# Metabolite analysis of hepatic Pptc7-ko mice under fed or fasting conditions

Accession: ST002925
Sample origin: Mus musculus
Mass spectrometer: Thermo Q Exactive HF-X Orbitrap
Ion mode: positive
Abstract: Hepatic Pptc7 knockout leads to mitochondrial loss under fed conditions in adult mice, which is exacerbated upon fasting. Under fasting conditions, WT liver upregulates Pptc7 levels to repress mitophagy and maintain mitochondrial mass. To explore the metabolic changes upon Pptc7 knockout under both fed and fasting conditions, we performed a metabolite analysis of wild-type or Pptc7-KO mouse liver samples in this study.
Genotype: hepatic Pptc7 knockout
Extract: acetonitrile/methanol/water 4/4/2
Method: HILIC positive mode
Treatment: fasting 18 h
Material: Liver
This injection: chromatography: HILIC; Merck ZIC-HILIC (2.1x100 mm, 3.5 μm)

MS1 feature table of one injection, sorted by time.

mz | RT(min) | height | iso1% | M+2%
220.0688 | 9.70 | 3.5e5 | - | -
113.1074 | 9.71 | 4.0e5 | - | -
95.0607 | 9.72 | 1.2e6 | 8 | -
497.1329 | 9.72 | 6.7e5 | - | -
158.1285 | 9.72 | 6.4e5 | - | -
163.0475 | 9.72 | 5.2e5 | - | -
136.0867 | 9.72 | 4.5e5 | - | -
437.1925 | 9.72 | 3.9e5 | 32 | -
519.1151 | 9.72 | 3.2e5 | 26 | -
148.0342 | 9.73 | 1.5e6 | - | -
243.0648 | 9.73 | 3.2e5 | - | -
378.1322 | 9.74 | 3.8e5 | - | -
73.0766 | 9.74 | 3.0e5 | - | -
138.0547 | 9.75 | 8.4e5 | - | -
102.0553 | 9.75 | 3.3e5 | - | -
686.4377 | 9.76 | 4.1e5 | - | -
160.0340 | 9.77 | 2.3e6 | 5 | -
255.0646 | 9.77 | 7.8e5 | - | -
214.0380 | 9.77 | 4.1e5 | - | -
277.0465 | 9.77 | 3.9e5 | - | -
104.0374 | 9.77 | 3.5e5 | - | -
157.0969 | 9.78 | 1.7e6 | 10 | -
88.0761 | 9.78 | 1.4e6 | - | -
418.2789 | 9.78 | 6.1e5 | 28 | -
205.0250 | 9.79 | 3.6e6 | - | -
227.0067 | 9.79 | 6.7e5 | - | -
298.1062 | 9.79 | 4.1e5 | - | -
115.7655 | 9.79 | 3.0e5 | - | -
685.4344 | 9.80 | 9.3e5 | - | -
228.0860 | 9.80 | 4.8e5 | - | -
473.2639 | 9.80 | 4.2e5 | - | -
80.0499 | 9.80 | 3.4e5 | - | -
212.0946 | 9.81 | 2.2e6 | 8 | -
721.5056 | 9.81 | 1.7e6 | 49 | -
778.5151 | 9.81 | 1.3e6 | 52 | 11
218.1746 | 9.81 | 5.9e5 | - | -
234.0766 | 9.82 | 8.7e5 | 8 | -
179.1176 | 9.82 | 3.1e5 | - | -
372.2373 | 9.83 | 3.6e6 | 19 | 3
145.0969 | 9.83 | 1.0e6 | 7 | -
155.0423 | 9.83 | 7.4e5 | - | -
766.5153 | 9.83 | 4.8e5 | 65 | -
80.0500 | 9.83 | 4.5e5 | - | -
132.0654 | 9.83 | 4.0e5 | - | -
211.0119 | 9.83 | 3.0e5 | - | -
143.0813 | 9.85 | 2.3e6 | 7 | -
173.0918 | 9.85 | 5.2e5 | - | -
298.1643 | 9.85 | 3.9e5 | - | -
288.2527 | 9.85 | 3.2e5 | 23 | -
123.0553 | 9.86 | 1.9e6 | 7 | -
978.3185 | 9.88 | 2.9e6 | 45 | 14
111.0918 | 9.88 | 5.3e5 | - | -
241.1541 | 9.88 | 5.1e5 | - | -
221.0030 | 9.88 | 4.8e5 | - | -
976.3033 | 9.89 | 3.1e6 | 39 | -
144.9819 | 9.89 | 2.2e6 | 5 | 44
176.1642 | 9.89 | 1.7e6 | - | -
370.2217 | 9.89 | 1.3e6 | 22 | -
190.0253 | 9.89 | 1.2e6 | - | -
416.2633 | 9.89 | 9.1e5 | 21 | -
274.2734 | 9.89 | 8.5e5 | 20 | -
320.2061 | 9.89 | 8.0e5 | 18 | -
360.2373 | 9.89 | 5.6e5 | 18 | -
230.2474 | 9.89 | 5.5e5 | - | -
998.2858 | 9.89 | 5.0e5 | 51 | -
708.5110 | 9.89 | 4.5e5 | 54 | 16
368.2060 | 9.89 | 3.8e5 | 21 | -
460.2686 | 9.89 | 3.4e5 | 32 | -
85.0288 | 9.89 | 3.0e5 | - | -
153.0326 | 9.90 | 7.6e5 | - | -
261.1440 | 9.90 | 5.8e5 | - | -
101.0713 | 9.90 | 5.1e5 | - | -
974.2872 | 9.91 | 8.6e5 | 42 | -
950.2874 | 9.93 | 9.7e5 | 45 | 17
104.1761 | 9.93 | 3.8e5 | - | -
780.5503 | 9.94 | 9.8e5 | 47 | -
948.2718 | 9.94 | 7.7e5 | 41 | -
118.1226 | 9.94 | 4.8e5 | - | -
804.5499 | 9.94 | 4.0e5 | 44 | -
111.0554 | 9.94 | 3.7e5 | - | -
828.5504 | 9.94 | 3.7e5 | - | -
247.0572 | 9.95 | 1.0e6 | - | -
291.1043 | 9.95 | 6.8e5 | - | -
359.1028 | 9.96 | 1.7e6 | 13 | -
186.1121 | 9.96 | 1.3e6 | 10 | -
101.0713 | 9.96 | 5.6e5 | - | -
381.0847 | 9.96 | 4.7e5 | - | -
356.2060 | 9.97 | 1.9e6 | 21 | -
132.0766 | 9.97 | 1.8e6 | 6 | -
157.0605 | 9.97 | 1.3e6 | 7 | -
157.0969 | 9.97 | 8.7e5 | 9 | -
241.0290 | 9.97 | 7.7e5 | - | -
302.1414 | 9.97 | 3.5e5 | - | -
136.0616 | 9.98 | 3.3e6 | 5 | 29
148.0965 | 9.98 | 2.7e6 | 6 | 4
808.1447 | 9.98 | 1.3e6 | 33 | 8
114.0663 | 9.98 | 1.0e6 | 6 | -
84.0812 | 9.98 | 7.2e5 | - | -
315.1081 | 9.98 | 6.4e5 | 18 | -
830.1265 | 9.98 | 4.8e5 | 33 | -
